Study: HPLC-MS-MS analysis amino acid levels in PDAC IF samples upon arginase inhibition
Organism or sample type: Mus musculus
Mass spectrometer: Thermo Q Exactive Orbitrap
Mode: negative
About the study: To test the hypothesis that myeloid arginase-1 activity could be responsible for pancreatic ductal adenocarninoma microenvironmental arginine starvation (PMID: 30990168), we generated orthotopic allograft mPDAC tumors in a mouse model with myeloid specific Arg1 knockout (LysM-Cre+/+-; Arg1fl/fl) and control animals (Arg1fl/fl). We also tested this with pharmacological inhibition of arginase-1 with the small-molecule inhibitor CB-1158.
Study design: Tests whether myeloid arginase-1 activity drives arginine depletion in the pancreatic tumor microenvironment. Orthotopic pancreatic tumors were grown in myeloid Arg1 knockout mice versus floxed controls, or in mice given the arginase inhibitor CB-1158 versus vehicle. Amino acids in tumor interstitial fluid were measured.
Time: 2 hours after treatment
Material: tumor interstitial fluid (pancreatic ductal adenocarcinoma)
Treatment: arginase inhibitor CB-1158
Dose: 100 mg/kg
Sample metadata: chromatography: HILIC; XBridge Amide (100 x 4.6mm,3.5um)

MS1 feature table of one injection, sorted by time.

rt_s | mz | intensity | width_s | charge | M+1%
405 | 154.9339 | 1.1e5 | 15 | - | -
405 | 250.9816 | 5.8e4 | 10 | - | -
405 | 222.9681 | 4.4e4 | 6 | - | -
405 | 167.0351 | 4.0e4 | 11 | - | -
405 | 212.9282 | 3.3e4 | 6 | - | -
405 | 211.9306 | 3.2e4 | 6 | - | -
405 | 276.9781 | 3.1e4 | 6 | - | -
405 | 156.9309 | 2.6e4 | 9 | - | -
406 | 312.9083 | 4.0e4 | 9 | - | -
406 | 162.0232 | 3.7e4 | 9 | - | -
406 | 151.0071 | 2.6e4 | 8 | - | -
406 | 305.2485 | 2.2e4 | 8 | - | -
406 | 213.1496 | 2.1e4 | 16 | - | -
408 | 330.9192 | 8.6e4 | 10 | - | -
408 | 295.2280 | 2.5e4 | 8 | - | -
409 | 86.0252 | 1.3e5 | 13 | - | -
409 | 239.1653 | 3.8e4 | 17 | - | -
409 | 241.1809 | 2.6e4 | 14 | - | -
411 | 124.9915 | 8.2e5 | 8 | - | -
411 | 152.0024 | 9.5e4 | 14 | - | -
411 | 385.2004 | 2.8e4 | 11 | - | -
411 | 127.0171 | 2.1e4 | 10 | - | -
412 | 75.0089 | 6.0e5 | 45 | - | -
412 | 262.0598 | 4.3e4 | 8 | - | -
412 | 229.1446 | 2.4e4 | 11 | - | -
414 | 148.0075 | 1.5e5 | 11 | - | -
414 | 128.0289 | 6.2e4 | 13 | - | -
414 | 160.0075 | 3.2e4 | 13 | - | -
414 | 409.1036 | 2.1e4 | 6 | - | -
414 | 78.9192 | 2.0e4 | 13 | - | -
414 | 367.2433 | 2.0e4 | 10 | - | -
416 | 124.9916 | 8.8e5 | 11 | 1 | 2
416 | 72.9433 | 8.8e5 | 10 | - | -
416 | 94.9906 | 8.7e5 | 11 | 1 | 2
416 | 91.9668 | 4.6e4 | 9 | - | -
416 | 354.9859 | 2.9e4 | 9 | - | -
416 | 250.9760 | 2.8e4 | 8 | - | -
416 | 80.9172 | 2.5e4 | 11 | - | -
416 | 178.9497 | 2.4e4 | 8 | - | -
416 | 110.9169 | 2.4e4 | 8 | - | -
417 | 140.9760 | 5.9e5 | 11 | - | -
417 | 142.9730 | 5.8e5 | 11 | - | -
417 | 87.9730 | 4.7e5 | 11 | - | -
417 | 195.9762 | 3.6e5 | 11 | - | -
417 | 193.9791 | 2.6e5 | 11 | - | -
417 | 89.9698 | 2.6e5 | 11 | - | -
417 | 144.9700 | 1.8e5 | 11 | - | -
417 | 197.9733 | 1.6e5 | 13 | - | -
417 | 125.9465 | 1.4e5 | 11 | - | -
417 | 74.9403 | 1.4e5 | 11 | - | -
417 | 123.9494 | 1.4e5 | 11 | - | -
417 | 128.0299 | 1.3e5 | 8 | - | -
417 | 329.4830 | 9.5e4 | 8 | - | -
417 | 106.9228 | 7.0e4 | 11 | - | -
417 | 108.9198 | 6.8e4 | 11 | - | -
417 | 328.4844 | 6.4e4 | 9 | - | -
417 | 330.4819 | 5.8e4 | 8 | - | -
417 | 248.9793 | 5.7e4 | 8 | - | -
417 | 133.0137 | 5.1e4 | 12 | - | -
417 | 356.9833 | 5.0e4 | 8 | - | -
417 | 199.9702 | 4.1e4 | 8 | - | -
417 | 127.9436 | 3.8e4 | 9 | - | -
417 | 331.4801 | 3.5e4 | 8 | - | -
417 | 462.9903 | 2.9e4 | 8 | - | -
417 | 355.9850 | 2.9e4 | 8 | - | -
417 | 302.9817 | 2.7e4 | 9 | - | -
417 | 246.9823 | 2.6e4 | 11 | - | -
417 | 327.4863 | 2.5e4 | 9 | - | -
417 | 464.9865 | 2.4e4 | 6 | - | -
417 | 200.9316 | 2.0e4 | 13 | - | -
417 | 299.9855 | 1.9e4 | 6 | - | -
419 | 171.0777 | 8.9e4 | 14 | - | -
419 | 181.0275 | 7.2e4 | 8 | - | -
419 | 101.0607 | 6.3e4 | 12 | - | -
419 | 301.9827 | 4.9e4 | 11 | - | -
419 | 303.9798 | 4.4e4 | 9 | - | -
419 | 178.0278 | 2.5e4 | 6 | - | -
419 | 183.0244 | 2.3e4 | 6 | - | -
420 | 131.0350 | 6.4e5 | 15 | - | -
420 | 144.0667 | 5.7e5 | 23 | - | -
420 | 164.0121 | 5.4e5 | 11 | 1 | 8
420 | 83.0506 | 1.9e5 | 14 | - | -
420 | 169.0290 | 1.8e5 | 11 | - | -
420 | 128.0316 | 1.5e5 | 9 | - | -
420 | 143.0350 | 1.1e5 | 19 | - | -
420 | 319.2413 | 9.4e4 | 17 | - | -
420 | 127.9965 | 6.6e4 | 12 | - | -
420 | 315.2101 | 5.1e4 | 13 | - | -
420 | 82.9722 | 4.0e4 | 9 | - | -
420 | 110.9856 | 3.8e4 | 9 | - | -
422 | 131.0455 | 4.3e5 | 16 | - | -
422 | 102.0196 | 4.2e5 | 25 | - | -
422 | 172.9581 | 3.7e5 | 6 | - | -
422 | 139.9848 | 3.1e5 | 6 | - | -
422 | 132.0488 | 2.9e5 | 20 | - | -
422 | 198.9544 | 2.4e5 | 6 | - | -
422 | 145.0619 | 2.2e5 | 25 | - | -
422 | 189.0341 | 1.8e5 | 6 | - | -
422 | 159.0663 | 1.7e5 | 14 | - | -
422 | 252.9417 | 1.7e5 | 4 | - | -
